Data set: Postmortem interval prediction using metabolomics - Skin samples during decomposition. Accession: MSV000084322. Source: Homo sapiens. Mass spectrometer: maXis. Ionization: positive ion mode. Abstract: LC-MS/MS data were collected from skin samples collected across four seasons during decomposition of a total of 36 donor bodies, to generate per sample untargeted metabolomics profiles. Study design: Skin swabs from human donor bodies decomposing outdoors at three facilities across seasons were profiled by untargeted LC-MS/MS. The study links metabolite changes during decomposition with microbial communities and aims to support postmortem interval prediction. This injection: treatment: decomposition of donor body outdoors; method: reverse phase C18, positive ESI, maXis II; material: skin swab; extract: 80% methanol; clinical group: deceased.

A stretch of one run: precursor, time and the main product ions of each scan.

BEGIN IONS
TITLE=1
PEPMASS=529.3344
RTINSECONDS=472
107.079 10
151.072 12
189.118 10
195.060 24
223.057 22
227.096 14
227.123 15
245.136 14
251.053 100
251.120 10
252.061 12
269.065 52
325.130 79
353.201 13
381.190 31
382.193 22
427.277 10
455.272 10
END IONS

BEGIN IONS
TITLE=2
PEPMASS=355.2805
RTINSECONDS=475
148.085 12
185.153 11
189.165 14
200.011 10
222.034 15
235.214 12
239.279 11
267.003 14
284.242 13
296.238 21
313.299 10
321.320 12
331.303 33
332.301 20
333.314 11
349.245 19
353.355 10
355.279 100
END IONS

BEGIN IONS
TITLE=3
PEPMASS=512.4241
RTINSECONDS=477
107.071 70
110.096 72
153.086 71
163.078 94
174.100 83
182.103 100
205.157 84
235.165 80
259.156 65
261.111 67
345.241 87
371.191 65
381.229 70
395.313 65
413.310 100
491.391 72
494.400 98
497.346 81
END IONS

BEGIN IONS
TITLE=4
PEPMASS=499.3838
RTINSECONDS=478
97.059 65
161.089 69
191.097 73
200.143 60
279.168 49
279.251 49
351.156 63
358.263 80
359.217 48
366.200 47
380.318 67
381.287 87
443.361 83
481.364 46
483.349 46
497.321 48
497.371 100
497.418 72
END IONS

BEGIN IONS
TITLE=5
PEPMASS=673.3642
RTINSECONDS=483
165.093 12
175.155 10
179.073 16
196.097 11
207.113 11
232.121 11
277.076 12
291.196 16
293.080 12
305.069 12
393.147 10
407.212 28
408.220 11
508.384 12
617.304 10
670.950 13
671.462 15
673.365 100
END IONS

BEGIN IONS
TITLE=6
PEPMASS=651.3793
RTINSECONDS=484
152.071 27
176.135 30
189.139 35
227.126 27
233.153 26
247.019 31
251.000 49
260.987 28
265.067 28
278.992 70
335.032 30
336.180 25
337.090 100
347.151 30
356.221 31
521.226 27
577.296 43
578.350 31
END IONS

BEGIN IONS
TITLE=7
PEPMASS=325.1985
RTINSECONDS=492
113.134 10
181.089 7
185.126 3
199.145 14
223.214 6
243.218 4
267.200 5
267.270 24
268.272 4
281.288 5
285.205 6
285.278 34
286.291 11
291.185 6
294.280 6
303.291 8
307.110 4
325.199 100
END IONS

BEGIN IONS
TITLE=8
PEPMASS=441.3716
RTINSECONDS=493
111.068 35
161.069 31
161.139 32
175.146 55
191.187 35
201.160 34
231.204 35
245.231 32
271.235 38
276.224 35
345.208 35
382.352 38
390.429 32
407.346 31
421.321 31
439.343 100
439.377 44
439.405 55
END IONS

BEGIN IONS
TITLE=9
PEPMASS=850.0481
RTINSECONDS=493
99.073 20
157.097 17
165.050 15
242.160 17
260.213 20
341.168 14
356.376 20
412.219 17
427.245 16
440.268 14
563.980 17
601.492 16
683.345 19
807.920 27
808.002 100
828.487 15
846.551 24
847.567 14
END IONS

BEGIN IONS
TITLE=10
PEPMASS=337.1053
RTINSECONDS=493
166.922 31
260.009 60
268.204 100
303.293 29
317.294 71
335.172 72
335.232 83
END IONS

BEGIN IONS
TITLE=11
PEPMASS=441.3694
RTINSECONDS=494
95.081 25
109.075 19
121.084 18
125.056 23
126.076 21
135.120 26
137.139 23
161.083 28
163.144 18
178.168 19
189.081 19
193.160 28
205.165 19
214.081 20
299.245 22
421.347 19
439.340 70
441.364 100
END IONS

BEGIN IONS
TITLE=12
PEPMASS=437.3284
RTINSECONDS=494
121.101 65
159.110 72
177.079 83
195.133 100
217.152 78
219.184 47
220.192 25
229.153 61
269.213 75
282.238 85
315.258 72
353.246 69
384.233 53
386.283 78
393.353 76
419.316 57
435.298 54
435.379 57
END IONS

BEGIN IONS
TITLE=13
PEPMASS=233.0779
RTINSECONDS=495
233.076 100
233.147 11
END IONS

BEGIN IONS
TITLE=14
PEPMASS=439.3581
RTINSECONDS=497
121.094 4
125.133 6
149.061 5
178.129 5
191.141 5
230.169 6
233.151 7
234.146 5
235.208 5
239.186 4
247.146 5
287.227 6
302.217 4
315.238 5
355.267 5
355.314 5
437.333 5
439.352 100
END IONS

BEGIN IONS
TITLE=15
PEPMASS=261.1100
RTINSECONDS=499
261.110 100
261.263 12
END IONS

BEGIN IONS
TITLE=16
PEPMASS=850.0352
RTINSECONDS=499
97.103 23
250.224 27
252.152 28
278.078 39
293.213 31
299.906 22
341.005 23
462.328 23
507.446 36
543.962 22
589.410 22
656.978 29
675.992 34
694.013 23
807.906 37
807.958 66
808.025 100
808.944 22
END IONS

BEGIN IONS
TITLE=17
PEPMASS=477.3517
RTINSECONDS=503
96.093 20
111.080 19
137.135 23
139.080 26
162.127 18
163.148 17
187.144 23
217.144 15
223.127 19
232.132 21
274.223 19
297.225 16
347.247 13
423.344 13
429.320 16
445.315 16
475.340 14
477.357 100
END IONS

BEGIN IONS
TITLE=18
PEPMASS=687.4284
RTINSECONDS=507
179.033 30
207.022 14
223.021 17
225.036 31
249.002 27
251.008 32
251.032 17
269.033 13
297.023 100
298.024 17
315.035 52
371.099 26
427.162 42
428.132 12
428.166 15
483.211 21
484.232 14
613.376 20
END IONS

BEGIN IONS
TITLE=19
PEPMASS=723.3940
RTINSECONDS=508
368.988 2
409.158 2
443.060 3
465.215 2
499.101 3
499.149 4
521.264 4
537.192 3
555.204 10
556.219 2
611.284 9
667.316 11
668.336 8
720.509 3
720.557 2
721.451 2
721.519 5
723.390 100
END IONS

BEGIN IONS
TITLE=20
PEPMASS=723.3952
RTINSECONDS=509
101.099 15
173.089 13
205.120 15
209.154 14
337.124 15
345.230 12
421.155 12
509.375 12
521.271 13
667.327 16
668.344 27
719.523 14
721.349 15
721.391 17
721.428 21
721.483 15
721.514 12
723.398 100
END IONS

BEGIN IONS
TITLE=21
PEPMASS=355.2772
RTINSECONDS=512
126.095 15
159.125 10
160.083 10
270.165 3
279.988 4
353.258 17
355.279 100
END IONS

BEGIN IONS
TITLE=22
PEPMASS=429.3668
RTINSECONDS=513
123.118 16
133.100 17
155.086 15
199.099 15
201.167 18
203.141 21
210.132 14
213.171 19
229.160 23
229.193 15
240.167 15
313.291 19
394.358 16
395.318 22
411.367 91
412.365 17
413.289 29
429.367 100
END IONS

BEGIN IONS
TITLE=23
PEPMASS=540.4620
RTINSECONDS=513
111.081 12
138.065 16
138.098 13
156.078 10
157.100 13
168.133 10
174.114 10
315.170 10
384.378 11
505.450 10
511.409 11
522.435 17
522.526 12
524.391 12
537.397 21
538.395 12
538.534 11
540.461 100
END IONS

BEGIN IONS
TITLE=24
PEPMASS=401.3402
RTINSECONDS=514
91.056 75
95.083 32
97.093 64
119.950 27
121.103 57
149.134 28
160.118 27
163.036 26
163.085 30
163.145 37
179.106 30
269.873 34
275.270 49
276.269 35
285.200 30
334.162 30
399.306 100
399.370 32
END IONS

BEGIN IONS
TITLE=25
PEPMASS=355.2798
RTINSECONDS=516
185.112 12
257.887 7
353.326 16
355.275 100
END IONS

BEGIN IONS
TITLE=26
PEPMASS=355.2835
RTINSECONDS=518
141.052 12
173.116 16
212.199 11
243.158 15
312.013 9
353.227 9
353.270 10
353.310 10
355.279 100
END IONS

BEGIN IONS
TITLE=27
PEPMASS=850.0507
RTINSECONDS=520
117.071 25
167.104 23
249.183 27
297.196 25
317.276 24
329.248 25
439.996 29
471.265 32
661.467 28
668.525 29
675.979 35
808.000 100
808.035 87
808.980 34
809.046 29
809.946 33
847.598 33
850.060 29
END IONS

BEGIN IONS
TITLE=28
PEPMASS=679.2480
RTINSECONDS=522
193.081 13
223.097 12
234.179 17
261.079 12
261.118 23
267.158 12
285.172 17
337.102 62
365.136 100
365.259 17
366.128 24
395.131 12
575.325 12
597.868 12
676.506 13
677.342 12
677.395 17
677.502 41
END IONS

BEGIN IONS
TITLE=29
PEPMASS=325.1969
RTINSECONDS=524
110.981 22
137.070 16
153.134 18
167.148 18
269.132 12
282.346 5
307.223 3
325.202 100
END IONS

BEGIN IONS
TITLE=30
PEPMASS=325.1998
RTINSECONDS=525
99.067 7
224.144 7
267.106 11
269.113 4
308.168 8
323.150 7
325.199 100
END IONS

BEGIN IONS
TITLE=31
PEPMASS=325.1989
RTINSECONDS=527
307.133 8
308.301 6
325.198 100
END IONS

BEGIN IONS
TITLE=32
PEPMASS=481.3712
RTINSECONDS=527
189.036 30
195.119 28
279.163 21
284.220 29
327.239 10
365.286 14
377.866 10
423.241 33
441.290 14
442.298 20
447.393 16
451.480 29
462.354 32
467.398 22
478.440 37
479.348 36
479.361 37
481.374 100
END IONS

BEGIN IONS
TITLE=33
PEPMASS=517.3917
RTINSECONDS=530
107.072 15
195.132 15
215.146 17
233.115 100
234.108 9
234.135 16
235.128 38
236.133 13
242.072 7
362.202 6
416.059 16
515.308 10
515.373 20
END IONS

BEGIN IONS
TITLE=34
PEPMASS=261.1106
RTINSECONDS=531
161.962 3
206.031 10
261.112 100
END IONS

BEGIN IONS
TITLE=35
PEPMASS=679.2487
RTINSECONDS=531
135.124 12
227.117 10
323.310 13
332.267 10
337.078 36
337.104 64
338.107 28
340.100 10
358.094 11
365.039 11
365.138 100
366.135 41
367.154 15
399.248 20
437.292 12
479.368 10
676.543 21
677.480 29
END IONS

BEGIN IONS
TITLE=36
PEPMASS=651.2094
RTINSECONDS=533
119.086 9
173.126 11
178.052 7
189.084 9
201.123 8
208.089 8
211.097 10
235.194 11
291.277 7
296.217 10
337.096 100
338.113 26
355.300 8
407.365 15
479.274 9
481.364 9
649.400 12
649.496 29
END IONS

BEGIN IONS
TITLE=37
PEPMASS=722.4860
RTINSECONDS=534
327.076 19
383.145 33
384.140 13
439.187 35
440.200 21
495.261 46
496.268 12
551.324 37
552.327 24
607.386 33
608.372 12
663.280 10
663.452 100
664.457 68
665.440 11
685.359 9
685.428 18
719.518 11
END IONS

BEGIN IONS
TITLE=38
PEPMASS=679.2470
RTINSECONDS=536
89.054 10
239.241 10
248.144 10
327.065 16
337.054 19
337.103 51
338.091 11
338.121 20
338.328 18
339.087 13
341.371 11
365.133 100
366.137 44
540.416 15
660.488 11
663.458 15
676.504 11
677.475 26
END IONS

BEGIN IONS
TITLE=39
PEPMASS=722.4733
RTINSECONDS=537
327.079 38
383.140 19
427.224 15
439.199 31
495.258 41
496.266 15
497.265 18
551.336 33
552.342 18
607.388 36
608.394 17
663.359 21
663.460 100
664.415 27
664.456 45
665.452 20
685.428 21
685.461 30
END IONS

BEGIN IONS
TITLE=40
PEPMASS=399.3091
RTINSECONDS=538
97.106 79
121.107 100
135.051 33
163.088 19
175.074 78
184.080 31
200.156 57
269.058 41
340.351 81
352.398 60
364.297 48
379.334 83
380.306 76
397.136 74
397.314 48
END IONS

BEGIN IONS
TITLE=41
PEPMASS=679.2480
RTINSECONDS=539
97.098 16
153.079 13
159.100 9
175.096 13
257.142 10
267.121 13
268.099 12
272.154 10
337.107 40
365.132 100
366.116 17
377.353 11
384.241 12
395.359 14
464.279 11
535.397 13
676.512 11
677.503 10
END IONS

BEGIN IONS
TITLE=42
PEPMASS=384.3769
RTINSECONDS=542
150.121 24
163.106 13
177.172 18
246.202 11
322.351 25
324.334 5
338.342 12
384.378 100
END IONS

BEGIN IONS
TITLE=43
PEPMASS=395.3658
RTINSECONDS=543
93.053 78
119.089 54
123.119 75
145.104 65
147.127 76
172.119 54
201.162 94
213.166 63
214.180 68
243.211 71
255.182 94
261.073 64
269.182 94
337.094 85
338.110 57
393.218 53
393.295 67
393.339 100
END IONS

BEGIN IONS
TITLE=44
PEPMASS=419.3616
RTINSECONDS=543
137.102 16
152.983 30
153.030 23
153.058 100
175.128 18
232.123 17
261.967 6
301.928 6
305.279 19
337.054 11
371.368 11
381.655 6
417.251 16
417.329 24
417.360 31
END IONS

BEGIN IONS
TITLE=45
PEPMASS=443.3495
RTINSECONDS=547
97.105 84
111.066 72
121.104 95
151.118 54
154.129 73
183.119 45
245.215 100
275.096 78
287.097 99
317.239 76
325.307 55
406.421 54
425.364 89
425.392 84
426.398 77
433.082 58
440.331 53
441.375 72
END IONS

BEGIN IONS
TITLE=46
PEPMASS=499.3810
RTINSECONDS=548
105.069 26
133.104 29
143.073 31
163.077 9
176.089 23
209.134 24
211.126 21
215.098 100
222.196 27
233.122 33
237.148 24
307.267 25
349.311 26
447.458 14
472.095 12
478.248 13
496.384 15
497.401 17
END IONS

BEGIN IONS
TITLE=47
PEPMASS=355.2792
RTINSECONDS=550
109.100 18
201.139 15
230.139 8
271.231 18
355.280 100
END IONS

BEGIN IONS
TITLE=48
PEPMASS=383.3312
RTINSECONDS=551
95.091 6
119.049 8
123.114 9
157.094 14
175.115 5
176.094 6
185.134 5
193.186 10
205.117 11
213.155 6
227.155 9
229.172 6
247.241 12
259.240 5
341.333 6
381.130 10
381.316 6
383.332 100
END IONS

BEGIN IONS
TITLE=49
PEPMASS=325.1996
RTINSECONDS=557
179.096 13
312.932 8
323.178 7
323.206 19
325.196 100
END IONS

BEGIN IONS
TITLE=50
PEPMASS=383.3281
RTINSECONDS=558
81.074 87
170.097 62
171.118 57
198.129 82
211.151 47
245.037 77
271.199 58
325.163 100
337.262 45
381.265 35
381.354 58
END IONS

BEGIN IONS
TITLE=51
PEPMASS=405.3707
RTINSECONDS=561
95.085 18
109.099 19
149.130 12
181.124 11
205.145 10
209.128 11
223.162 14
243.188 14
251.209 20
277.001 11
337.081 11
349.313 13
388.350 9
403.353 6
405.372 100
END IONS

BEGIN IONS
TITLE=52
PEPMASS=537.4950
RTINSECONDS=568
95.083 53
165.134 53
179.122 41
238.224 41
250.251 71
252.208 57
262.212 75
262.256 64
263.243 95
308.084 52
328.210 49
363.801 40
419.231 53
426.801 45
500.468 49
518.493 100
519.476 38
535.423 70
END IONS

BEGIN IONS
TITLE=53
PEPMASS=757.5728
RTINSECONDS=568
101.097 5
191.129 5
264.271 4
285.283 5
293.213 5
310.312 8
325.281 5
335.891 4
361.191 5
371.166 4
379.320 5
396.421 5
412.354 7
427.311 6
445.232 9
471.302 5
656.363 5
757.579 100
END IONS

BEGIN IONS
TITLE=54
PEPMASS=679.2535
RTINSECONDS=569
149.047 5
259.150 4
262.104 4
309.272 5
335.187 4
337.098 36
338.089 13
338.118 9
361.210 5
365.009 4
365.133 100
366.141 28
367.130 8
368.107 6
397.333 5
443.332 5
677.463 13
677.531 19
END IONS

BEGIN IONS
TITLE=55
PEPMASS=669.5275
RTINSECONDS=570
155.093 5
207.135 4
227.174 5
233.158 4
281.244 8
325.192 11
326.870 4
355.270 5
357.281 5
365.099 3
369.245 3
383.209 8
399.298 5
605.415 5
616.428 4
650.564 4
667.531 5
669.532 100
END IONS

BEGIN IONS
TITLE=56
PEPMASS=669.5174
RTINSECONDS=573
139.072 2
169.075 2
227.236 2
241.154 2
260.085 2
266.224 2
275.225 4
277.177 2
295.176 2
331.180 2
366.127 2
529.570 2
530.133 2
607.474 2
632.375 2
667.341 2
667.474 2
669.525 100
END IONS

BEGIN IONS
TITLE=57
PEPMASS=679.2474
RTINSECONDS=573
177.123 6
239.241 7
240.165 5
309.167 6
327.308 6
333.124 8
336.997 8
337.109 66
365.035 5
365.070 7
365.137 100
366.095 9
366.135 18
367.169 12
383.223 5
391.235 6
655.622 6
677.540 31
END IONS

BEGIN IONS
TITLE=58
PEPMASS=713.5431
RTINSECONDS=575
113.066 62
151.037 64
187.152 57
212.135 42
243.220 44
321.248 78
338.249 45
345.201 51
397.348 41
409.378 42
411.351 49
429.045 43
429.258 79
511.366 41
531.308 46
625.474 44
695.091 45
711.541 100
END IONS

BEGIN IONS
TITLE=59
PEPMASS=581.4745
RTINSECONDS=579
79.048 6
98.063 6
193.192 6
234.205 7
245.237 6
250.258 7
251.256 10
262.207 9
262.256 12
280.262 12
281.244 6
283.243 6
411.338 7
411.356 10
545.517 7
562.529 25
563.526 15
581.475 100
END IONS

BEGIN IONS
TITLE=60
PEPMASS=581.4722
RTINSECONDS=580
161.135 6
237.035 6
262.248 10
264.124 6
265.220 7
267.119 7
277.218 7
283.225 5
300.283 6
409.308 6
485.426 6
544.495 6
562.515 29
562.584 6
563.440 5
563.544 15
564.465 5
581.478 100
END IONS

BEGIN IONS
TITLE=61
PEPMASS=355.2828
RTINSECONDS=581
95.085 10
176.889 4
209.990 8
222.045 8
310.291 10
324.188 8
353.284 11
355.284 100
END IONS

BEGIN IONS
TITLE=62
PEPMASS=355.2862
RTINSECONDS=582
213.121 100
241.087 63
END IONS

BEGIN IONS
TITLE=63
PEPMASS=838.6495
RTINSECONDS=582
117.097 5
158.951 5
182.954 4
217.193 4
337.123 4
365.275 4
411.102 3
425.318 4
439.273 4
507.325 4
507.349 4
563.339 5
567.441 4
584.391 5
737.579 4
795.520 4
836.045 6
838.638 100
END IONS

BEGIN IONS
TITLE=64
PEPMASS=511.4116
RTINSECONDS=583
188.131 8
189.166 10
228.148 9
254.239 10
327.180 8
354.818 5
395.788 4
452.429 10
495.432 4
511.411 100
END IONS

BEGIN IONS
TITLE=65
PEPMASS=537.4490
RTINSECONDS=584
180.982 24
308.815 26
314.809 18
354.818 17
355.064 18
381.805 15
444.797 23
454.760 16
489.810 16
495.421 21
520.416 17
530.142 5
537.453 100
END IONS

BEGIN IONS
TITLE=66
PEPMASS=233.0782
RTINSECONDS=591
190.905 8
219.040 2
233.076 100
END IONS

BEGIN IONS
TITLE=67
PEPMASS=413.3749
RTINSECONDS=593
97.038 4
97.061 7
98.022 4
109.063 12
123.059 4
123.075 6
137.130 6
159.116 5
161.125 5
172.118 5
177.115 4
177.161 5
185.139 4
205.197 4
213.169 4
219.205 4
231.168 4
413.372 100
END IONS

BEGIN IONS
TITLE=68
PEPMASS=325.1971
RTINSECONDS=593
158.966 7
222.229 7
225.757 2
265.857 2
269.119 8
323.134 6
323.181 4
325.198 100
END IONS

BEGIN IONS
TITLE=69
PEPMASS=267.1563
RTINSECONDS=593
82.010 5
155.044 3
209.117 17
267.155 100
END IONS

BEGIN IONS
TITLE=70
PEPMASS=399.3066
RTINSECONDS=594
143.102 10
184.880 10
188.908 10
191.004 10
201.868 6
242.976 8
328.132 4
333.934 3
338.113 8
379.951 6
395.374 7
397.181 7
397.316 12
399.304 100
END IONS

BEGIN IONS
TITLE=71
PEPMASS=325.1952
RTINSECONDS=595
107.967 7
158.955 6
269.147 5
270.125 7
322.221 3
323.187 5
325.195 100
END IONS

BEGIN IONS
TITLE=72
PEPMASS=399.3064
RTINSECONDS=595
185.888 15
187.004 4
187.116 13
205.080 12
284.821 14
331.220 13
363.267 4
397.192 11
399.311 100
END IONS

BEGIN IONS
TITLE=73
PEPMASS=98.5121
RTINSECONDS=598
74.942 12
87.004 100
96.011 25
97.010 11
END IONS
